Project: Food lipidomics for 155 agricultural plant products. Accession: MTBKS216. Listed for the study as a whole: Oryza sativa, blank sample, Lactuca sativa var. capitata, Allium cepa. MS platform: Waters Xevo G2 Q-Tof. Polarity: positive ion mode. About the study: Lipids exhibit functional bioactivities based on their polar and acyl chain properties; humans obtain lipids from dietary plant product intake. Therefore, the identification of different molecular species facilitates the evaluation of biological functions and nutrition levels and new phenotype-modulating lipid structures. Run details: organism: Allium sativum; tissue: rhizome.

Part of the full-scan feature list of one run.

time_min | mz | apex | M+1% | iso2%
3.43 | 644.911 | 2.5e2 | - | -
3.43 | 608.491 | 7.0e2 | - | -
3.43 | 207.160 | 2.4e2 | - | -
3.44 | 436.337 | 5.0e2 | - | -
3.45 | 420.309 | 6.7e2 | - | -
3.45 | 636.527 | 2.8e2 | - | -
3.45 | 646.921 | 2.6e2 | - | -
3.46 | 898.553 | 3.5e2 | - | -
3.46 | 742.518 | 3.2e2 | - | -
3.46 | 898.563 | 2.8e2 | - | -
3.46 | 301.204 | 5.0e2 | - | -
3.46 | 709.500 | 4.0e2 | - | -
3.46 | 688.530 | 3.2e2 | - | -
3.46 | 128.104 | 2.7e2 | - | -
3.46 | 139.123 | 2.4e2 | - | -
3.47 | 708.507 | 8.7e2 | - | -
3.47 | 190.957 | 7.3e2 | - | -
3.47 | 798.552 | 2.9e2 | - | -
3.47 | 464.372 | 2.5e2 | - | -
3.47 | 799.583 | 2.9e2 | - | -
3.48 | 399.342 | 5.6e2 | - | -
3.48 | 897.562 | 3.9e2 | - | -
3.48 | 188.962 | 3.5e2 | - | -
3.48 | 414.423 | 3.4e2 | - | -
3.48 | 785.590 | 3.0e2 | - | -
3.49 | 569.428 | 9.1e2 | - | -
3.49 | 147.932 | 7.4e2 | - | -
3.49 | 450.352 | 5.9e2 | - | -
3.49 | 209.078 | 3.1e2 | - | -
3.49 | 183.147 | 2.7e2 | - | -
3.49 | 551.424 | 3.0e2 | - | -
3.49 | 207.156 | 2.5e2 | - | -
3.50 | 566.380 | 4.7e2 | - | -
3.50 | 488.406 | 3.6e2 | - | -
3.50 | 301.220 | 2.4e2 | - | -
3.50 | 742.531 | 4.1e2 | - | -
3.50 | 279.163 | 5.7e2 | - | -
3.51 | 835.549 | 7.8e2 | - | -
3.51 | 784.559 | 3.2e2 | - | -
3.51 | 199.170 | 2.8e2 | - | -
3.52 | 996.654 | 7.2e2 | 71 | -
3.52 | 642.550 | 3.3e2 | - | -
3.53 | 613.479 | 9.1e2 | - | -
3.53 | 975.547 | 5.1e2 | - | -
3.53 | 855.484 | 4.0e2 | - | -
3.53 | 1045.496 | 2.8e2 | - | -
3.54 | 575.500 | 4.9e2 | - | -
3.54 | 1043.484 | 2.8e2 | - | -
3.55 | 830.544 | 2.5e2 | - | -
3.55 | 574.503 | 7.1e2 | - | -
3.55 | 774.576 | 3.0e2 | 65 | -
3.55 | 392.281 | 5.1e2 | 32 | -
3.55 | 399.344 | 4.8e2 | - | -
3.55 | 1038.665 | 2.6e2 | - | -
3.56 | 712.544 | 5.6e2 | - | -
3.56 | 450.354 | 2.8e2 | - | -
3.57 | 149.024 | 9.1e2 | - | -
3.57 | 881.504 | 5.7e2 | - | -
3.57 | 169.134 | 5.4e2 | - | -
3.57 | 561.493 | 4.1e2 | - | -
3.57 | 209.085 | 4.4e2 | - | -
3.58 | 830.564 | 7.9e2 | - | -
3.58 | 600.499 | 5.1e2 | - | -
3.58 | 882.522 | 3.0e2 | - | -
3.58 | 139.119 | 2.6e2 | - | -
3.58 | 861.568 | 3.3e2 | - | -
3.58 | 155.116 | 2.5e2 | - | -
3.58 | 142.124 | 2.4e2 | - | -
3.58 | 170.128 | 7.5e2 | - | -
3.59 | 601.500 | 3.7e2 | - | -
3.59 | 339.344 | 5.7e2 | - | -
3.59 | 169.129 | 5.4e2 | - | -
3.59 | 129.103 | 3.6e2 | - | -
3.59 | 427.342 | 2.5e2 | - | -
3.60 | 399.350 | 4.2e2 | - | -
3.60 | 874.550 | 7.0e2 | - | -
3.60 | 856.532 | 5.1e2 | - | -
3.61 | 874.573 | 5.5e2 | - | -
3.61 | 147.931 | 7.7e2 | - | -
3.61 | 722.521 | 7.6e2 | - | -
3.61 | 419.319 | 4.9e2 | - | -
3.61 | 452.414 | 4.8e2 | - | -
3.61 | 149.931 | 7.9e2 | - | -
3.61 | 279.161 | 4.6e2 | - | -
3.62 | 701.530 | 9.0e2 | - | -
3.62 | 683.544 | 6.8e2 | - | -
3.63 | 188.959 | 9.2e2 | - | -
3.63 | 149.024 | 6.8e2 | - | -
3.63 | 399.345 | 3.1e2 | - | -
3.63 | 427.389 | 2.5e2 | - | -
3.64 | 768.494 | 4.7e2 | - | -
3.64 | 746.502 | 7.9e2 | - | -
3.64 | 736.491 | 5.0e2 | - | -
3.64 | 183.150 | 4.1e2 | - | -
3.64 | 450.347 | 3.1e2 | - | -
3.65 | 427.368 | 4.2e2 | - | -
3.65 | 876.583 | 3.3e2 | - | -
3.65 | 151.124 | 3.0e2 | - | -
3.65 | 806.575 | 2.9e2 | - | -
3.65 | 155.118 | 2.6e2 | - | -
3.65 | 774.559 | 2.3e2 | - | -
3.66 | 147.934 | 5.8e2 | - | -
3.66 | 600.514 | 3.8e2 | - | -
3.66 | 728.514 | 3.6e2 | - | -
3.66 | 798.566 | 2.6e2 | - | -
3.66 | 780.545 | 6.4e2 | - | -
3.67 | 709.499 | 3.3e2 | - | -
3.67 | 199.170 | 3.0e2 | - | -
3.67 | 190.958 | 7.1e2 | - | -
3.67 | 716.523 | 5.2e2 | 50 | -
3.67 | 700.525 | 4.1e2 | - | -
3.67 | 793.511 | 2.8e2 | - | -
3.68 | 167.034 | 5.9e2 | - | -
3.68 | 934.648 | 4.9e2 | - | -
3.68 | 169.133 | 4.9e2 | - | -
3.68 | 207.157 | 3.8e2 | - | -
3.68 | 831.562 | 3.5e2 | - | -
3.68 | 339.345 | 4.0e2 | - | -
3.68 | 561.483 | 3.1e2 | - | -
3.68 | 139.123 | 2.6e2 | - | -
3.70 | 941.433 | 6.2e2 | - | -
3.70 | 777.553 | 5.2e2 | - | -
3.70 | 741.520 | 4.5e2 | - | -
3.70 | 764.528 | 4.2e2 | - | -
3.70 | 851.554 | 2.4e2 | - | -
3.73 | 568.418 | 6.2e2 | - | -
3.73 | 784.519 | 4.9e2 | - | -
3.78 | 754.522 | 7.9e2 | - | -
3.78 | 315.255 | 4.8e2 | - | -
3.81 | 839.625 | 4.3e2 | - | -
3.81 | 853.420 | 3.8e2 | - | -
3.84 | 740.507 | 7.8e2 | - | -
3.84 | 188.956 | 5.8e2 | - | -
3.84 | 867.599 | 5.3e2 | - | -
3.84 | 712.497 | 3.9e2 | - | -
3.84 | 780.664 | 3.1e2 | - | -
3.87 | 802.561 | 7.0e2 | - | -
3.87 | 850.557 | 6.7e2 | - | -
3.87 | 817.600 | 4.8e2 | - | -
3.87 | 578.513 | 4.2e2 | - | -
3.87 | 188.962 | 4.0e2 | - | -
3.87 | 770.516 | 3.2e2 | - | -
3.87 | 279.159 | 3.2e2 | - | -
3.87 | 207.162 | 3.2e2 | - | -
3.88 | 171.152 | 4.0e2 | - | -
3.88 | 128.107 | 3.5e2 | - | -
3.89 | 142.123 | 3.4e2 | - | -
3.91 | 698.576 | 7.2e2 | - | -
3.91 | 149.929 | 5.4e2 | - | -
3.93 | 814.577 | 3.5e2 | - | -
3.94 | 454.426 | 8.4e2 | - | -
3.94 | 151.121 | 3.2e2 | - | -
3.96 | 427.374 | 8.9e2 | - | -
3.96 | 808.593 | 5.5e2 | - | -
3.96 | 724.520 | 4.6e2 | - | -
3.96 | 190.954 | 2.5e2 | - | -
3.98 | 806.561 | 4.5e2 | - | -
3.98 | 209.078 | 2.9e2 | - | -
3.98 | 171.142 | 2.9e2 | - | -
4.01 | 600.508 | 5.6e2 | - | -
4.01 | 783.323 | 4.0e2 | - | -
4.01 | 888.480 | 3.6e2 | - | -
4.01 | 603.542 | 2.8e2 | - | -
4.05 | 782.869 | 8.3e2 | 58 | -
4.05 | 890.462 | 3.9e2 | - | -
4.07 | 767.549 | 3.4e2 | - | -
4.10 | 427.380 | 4.8e2 | - | -
4.10 | 690.506 | 4.2e2 | - | -
4.10 | 888.453 | 2.5e2 | - | -
4.11 | 728.519 | 5.5e2 | - | -
4.14 | 797.517 | 4.1e2 | - | -
4.16 | 808.574 | 6.8e2 | - | -
4.19 | 759.782 | 8.1e2 | - | -
4.19 | 738.513 | 4.3e2 | - | -
4.19 | 188.959 | 4.0e2 | - | -
4.23 | 184.073 | 6.2e2 | - | -
4.26 | 745.555 | 6.1e2 | - | -
4.26 | 759.930 | 3.1e2 | - | -
4.26 | 167.036 | 3.0e2 | - | -
4.28 | 832.606 | 8.2e2 | - | -
4.28 | 188.955 | 6.0e2 | - | -
4.28 | 1569.149 | 5.1e2 | - | -
4.28 | 792.540 | 3.4e2 | - | -
4.31 | 704.520 | 5.8e2 | - | -
4.31 | 807.563 | 4.8e2 | - | -
4.31 | 758.834 | 4.7e2 | - | -
4.31 | 804.560 | 3.7e2 | - | -
4.31 | 577.521 | 2.5e2 | - | -
4.33 | 784.468 | 6.4e2 | - | -
4.33 | 190.959 | 6.1e2 | - | -
4.33 | 764.523 | 2.8e2 | - | -
4.35 | 770.559 | 5.4e2 | - | -
4.35 | 784.424 | 2.9e2 | - | -
4.36 | 445.363 | 4.1e2 | - | -
4.38 | 715.496 | 4.3e2 | - | -
4.38 | 139.123 | 2.4e2 | - | -
4.41 | 730.565 | 8.0e2 | - | -
4.41 | 734.574 | 6.2e2 | - | -
4.43 | 967.645 | 3.2e2 | - | -
4.43 | 183.148 | 3.2e2 | - | -
